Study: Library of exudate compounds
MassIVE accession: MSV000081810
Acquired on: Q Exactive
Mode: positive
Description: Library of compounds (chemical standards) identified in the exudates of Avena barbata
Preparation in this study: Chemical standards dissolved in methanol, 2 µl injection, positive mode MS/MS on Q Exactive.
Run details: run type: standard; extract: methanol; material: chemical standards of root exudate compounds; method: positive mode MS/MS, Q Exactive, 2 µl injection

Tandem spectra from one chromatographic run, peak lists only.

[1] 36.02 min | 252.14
strong (>30%): 223.977 241.988
medium (5-30%): 59.050 98.985 104.108 242.991
weak (<5%): 132.103 224.980

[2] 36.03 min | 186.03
strong (>30%): 163.019 181.029
medium (5-30%): 88.023 121.017 128.954
weak (<5%): 83.087 121.009 139.019 144.033 164.022

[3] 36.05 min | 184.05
strong (>30%): 119.020 137.030 142.036 161.030 179.041
medium (5-30%): 101.009 105.034 143.037 160.046
weak (<5%): 120.020 124.025 161.010 162.032 180.042

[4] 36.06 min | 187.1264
strong (>30%): 88.023 163.019 181.029 187.127
medium (5-30%): 83.087 128.954 164.022 182.033
weak (<5%): 59.991 105.049 121.017 142.069

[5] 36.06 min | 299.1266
strong (>30%): 130.939 187.002
medium (5-30%): 153.014 243.065
weak (<5%): 57.071

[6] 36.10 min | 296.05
strong (>30%): 184.020 250.989 269.036
medium (5-30%): 240.083 241.989
weak (<5%): 60.934 88.077 118.890 139.112 223.978 225.045 242.095

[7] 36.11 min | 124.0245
strong (>30%): 119.020
medium (5-30%): 101.009 120.020
weak (<5%): 100.025 111.021

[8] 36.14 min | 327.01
strong (>30%): 98.985 174.993
medium (5-30%): 251.001 327.008

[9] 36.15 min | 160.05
strong (>30%): 118.968 119.020 137.030 142.036
medium (5-30%): 98.976 100.076 101.009 116.986 133.066 134.997 150.958 154.965 160.046
weak (<5%): 72.045 76.000 88.077 133.991 143.037

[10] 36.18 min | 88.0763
strong (>30%): 88.077
medium (5-30%): 70.066 72.045 72.082

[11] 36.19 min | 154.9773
strong (>30%): 131.962 149.972
medium (5-30%): 58.066 69.962 154.978
weak (<5%): 59.074 109.102

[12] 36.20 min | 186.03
strong (>30%): 163.019 181.029
medium (5-30%): 88.022 121.017 128.954 144.033
weak (<5%): 120.021 121.009 139.018 145.008 182.033

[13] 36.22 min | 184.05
strong (>30%): 119.020 142.035 161.030 179.041
medium (5-30%): 101.009 105.034 137.030 143.037 160.046
weak (<5%): 120.021 162.032 180.042

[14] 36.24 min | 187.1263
strong (>30%): 88.022 163.018 181.029 187.127
medium (5-30%): 83.086 128.954 164.022 182.032
weak (<5%): 104.993 105.049 121.017 142.069

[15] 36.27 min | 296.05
strong (>30%): 184.020 250.988 269.036
medium (5-30%): 223.978 240.083 241.989
weak (<5%): 88.077 273.213

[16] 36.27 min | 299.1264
strong (>30%): 130.939 187.002
medium (5-30%): 153.014 243.065
weak (<5%): 57.071

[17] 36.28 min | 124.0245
strong (>30%): 119.020
medium (5-30%): 101.009 120.020
weak (<5%): 100.025 111.021

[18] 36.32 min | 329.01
strong (>30%): 98.985 174.993
medium (5-30%): 176.990 251.001 252.998
weak (<5%): 329.006

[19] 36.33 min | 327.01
strong (>30%): 98.985 174.993
medium (5-30%): 251.001
weak (<5%): 327.006

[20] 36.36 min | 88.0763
strong (>30%): 88.077
medium (5-30%): 70.066 72.045 72.082
weak (<5%): 71.069

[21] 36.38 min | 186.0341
strong (>30%): 163.019 181.029
medium (5-30%): 88.022 121.017 128.954 186.035
weak (<5%): 83.086 104.993 120.021 121.009 139.019 144.033 164.023

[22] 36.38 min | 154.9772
strong (>30%): 131.962 149.973
medium (5-30%): 154.978
weak (<5%): 58.066 59.074 67.055 69.962 95.086 109.102 150.975

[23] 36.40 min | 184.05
strong (>30%): 119.020 137.030 142.035 161.030 179.041
medium (5-30%): 101.009 105.034 120.021 143.037 160.046 180.041
weak (<5%): 124.025 162.032

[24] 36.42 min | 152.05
strong (>30%): 152.048
medium (5-30%): 58.066 59.074
weak (<5%): 59.050 89.060 93.071 107.086

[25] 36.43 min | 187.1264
strong (>30%): 88.022 163.018 181.029 187.127
medium (5-30%): 83.086 128.954 164.022
weak (<5%): 104.993 121.017 130.939 131.107 142.069 173.118 182.033

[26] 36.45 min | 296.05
strong (>30%): 184.020 250.989 269.036
medium (5-30%): 223.978 240.083 241.989
weak (<5%): 81.896 86.083 88.077 206.058 269.010 269.185

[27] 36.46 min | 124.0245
strong (>30%): 119.020
medium (5-30%): 101.009 120.020
weak (<5%): 100.025 111.021

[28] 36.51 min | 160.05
strong (>30%): 118.968 119.020 142.035
medium (5-30%): 98.976 100.077 101.009 116.987 134.997 137.030 143.037 154.965 160.046
weak (<5%): 72.045 79.870 106.049

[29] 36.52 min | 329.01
strong (>30%): 98.985 174.993
medium (5-30%): 176.989 251.001 252.998

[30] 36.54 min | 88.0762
strong (>30%): 88.077
medium (5-30%): 70.066 72.045 72.082
weak (<5%): 68.051
